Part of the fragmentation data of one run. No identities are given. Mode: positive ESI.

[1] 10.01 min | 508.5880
strong (>30%): 508.5826
medium (5-30%): 308.9189 187.8943
weak (<5%): 473.4016 467.5177 379.2767 316.7868 262.0984 226.9525 188.1044

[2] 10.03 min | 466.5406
strong (>30%): 466.5337
weak (<5%): 464.3129 461.0293 460.2690 452.7210 286.1701 274.8387 268.1520 242.2810 234.1263

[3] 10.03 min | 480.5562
strong (>30%): 480.5491
medium (5-30%): 446.2776 444.8156 444.2910 439.3795 437.3378 358.2993 270.3209 242.2816 93.0691

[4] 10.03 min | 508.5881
strong (>30%): 506.8045 506.4565 460.1672 413.1738 266.2845 258.3069 256.3009 254.1429 224.1128 147.1210

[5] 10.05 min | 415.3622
strong (>30%): 415.3585
medium (5-30%): 412.4755 398.3583 370.1040 349.1882 331.2998 255.1657 175.1141 149.0222 145.1002

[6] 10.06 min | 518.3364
strong (>30%): 515.3500 451.1555 295.0985 279.1241 278.1307 242.9264 236.1222 188.1072 176.0847 162.9084

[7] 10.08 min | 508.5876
strong (>30%): 506.4288 505.4182 505.2838
medium (5-30%): 499.3538 458.7756 334.8011 306.8889 270.3172 226.9403 133.0595

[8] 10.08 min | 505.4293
strong (>30%): 505.4225 503.3523
medium (5-30%): 499.8654 322.8590 292.1654 282.1489 262.1209 256.3065 233.1132 135.0505

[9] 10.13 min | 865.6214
strong (>30%): 496.3005 495.2992 394.2999 393.2969
medium (5-30%): 865.6133 497.3038 480.5443 395.3039 385.1912 226.9496

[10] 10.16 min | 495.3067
strong (>30%): 495.2998
medium (5-30%): 226.9543 158.9633
weak (<5%): 493.3570 492.5494 430.9435 361.3262 360.3244 242.2808 125.1321

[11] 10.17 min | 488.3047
strong (>30%): 488.2987
medium (5-30%): 471.3000 417.7706 393.2924 391.2438 362.1998 361.3257 360.3253 305.1367 294.1354

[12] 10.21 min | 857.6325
strong (>30%): 489.3004 488.2970
medium (5-30%): 505.2974 491.2794 468.5354 460.2990 459.2899 430.9172 358.2993 278.1354

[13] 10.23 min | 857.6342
strong (>30%): 491.2899 489.2992 488.2967
medium (5-30%): 504.2963 466.5323 459.2897 458.2840 319.1835 278.1315 217.1430

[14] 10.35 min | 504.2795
strong (>30%): 504.2729 501.3295
medium (5-30%): 360.3252 357.1549 335.3003 306.8585 292.1492 243.9605 226.9537 172.1114

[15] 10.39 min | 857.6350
strong (>30%): 658.4808 657.4791 504.2905 491.2868 488.2966 459.2957 458.2859 278.1357 218.1491 160.0728

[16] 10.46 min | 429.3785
strong (>30%): 429.3732 226.9519
medium (5-30%): 427.3011
weak (<5%): 411.3657 361.3233 360.3146 175.1116 147.1155 145.1008 121.0624

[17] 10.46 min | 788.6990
strong (>30%): 361.3253 360.3240 226.9506
medium (5-30%): 583.8831 489.2653 469.3661 362.3236 284.2928 244.9658 122.1005

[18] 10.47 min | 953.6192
strong (>30%): 489.2998 488.3006
medium (5-30%): 887.7548 634.8785 566.8923 473.8179 293.8965 226.9521 174.9378 158.9652

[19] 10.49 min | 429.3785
strong (>30%): 429.3724
medium (5-30%): 426.3694 411.3531 226.9492 158.9630 157.1009
weak (<5%): 427.3078 369.3141 199.1480 175.1089

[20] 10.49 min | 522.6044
strong (>30%): 520.5726 520.4080 422.3472 388.8504 317.8965 278.1480 226.9522 218.9200 185.8917 184.8889

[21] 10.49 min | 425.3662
strong (>30%): 411.3703 324.3305 309.2463 288.9217 213.1688 210.1891 190.0393 177.1638 151.1459 109.1115

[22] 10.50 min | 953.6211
strong (>30%): 489.3013 488.2983
medium (5-30%): 953.6164 908.7327 483.1603 467.5403 466.5314 227.9578 226.9509 122.0960

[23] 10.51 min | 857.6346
strong (>30%): 657.4764 504.2934 491.2832 488.2987 459.2929
medium (5-30%): 505.2953 460.3000 458.2849 278.1367 249.1335

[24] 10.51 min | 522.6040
strong (>30%): 522.5969
medium (5-30%): 520.5845 184.8906
weak (<5%): 520.8253 481.3722 405.8392 322.8802 316.9672 270.3132 186.8969

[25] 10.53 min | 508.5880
strong (>30%): 506.5615 506.3253 506.2657 505.2735 504.9692 474.3074 466.3352 425.3629 414.7816 306.8910

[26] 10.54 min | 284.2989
strong (>30%): 282.1858 266.2878 237.2062 216.9259 202.8675 111.0767 95.1214

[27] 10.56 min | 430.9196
strong (>30%): 429.3740 226.9511
medium (5-30%): 429.3243 428.3251 311.2994 227.9530 209.0542 158.9639 147.0031 90.9787

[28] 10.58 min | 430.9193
strong (>30%): 226.9518
medium (5-30%): 429.3731 429.3080 399.1391 324.3302 247.2415 228.9607 227.9527 225.1626 158.9611

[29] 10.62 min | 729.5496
strong (>30%): 502.3316 501.3294
medium (5-30%): 503.3359 404.2776

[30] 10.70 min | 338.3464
strong (>30%): 322.3148 321.3153 303.3031 268.2669 254.2476 114.0956 107.0859
medium (5-30%): 304.3208 240.2294 212.1995

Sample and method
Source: Cyanobacteria
MS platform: maXis
Preparation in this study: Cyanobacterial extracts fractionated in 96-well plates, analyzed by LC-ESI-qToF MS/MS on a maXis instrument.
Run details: method: LC-ESI-qToF MS/MS, maXis
Data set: Cyanobacteria
Accession: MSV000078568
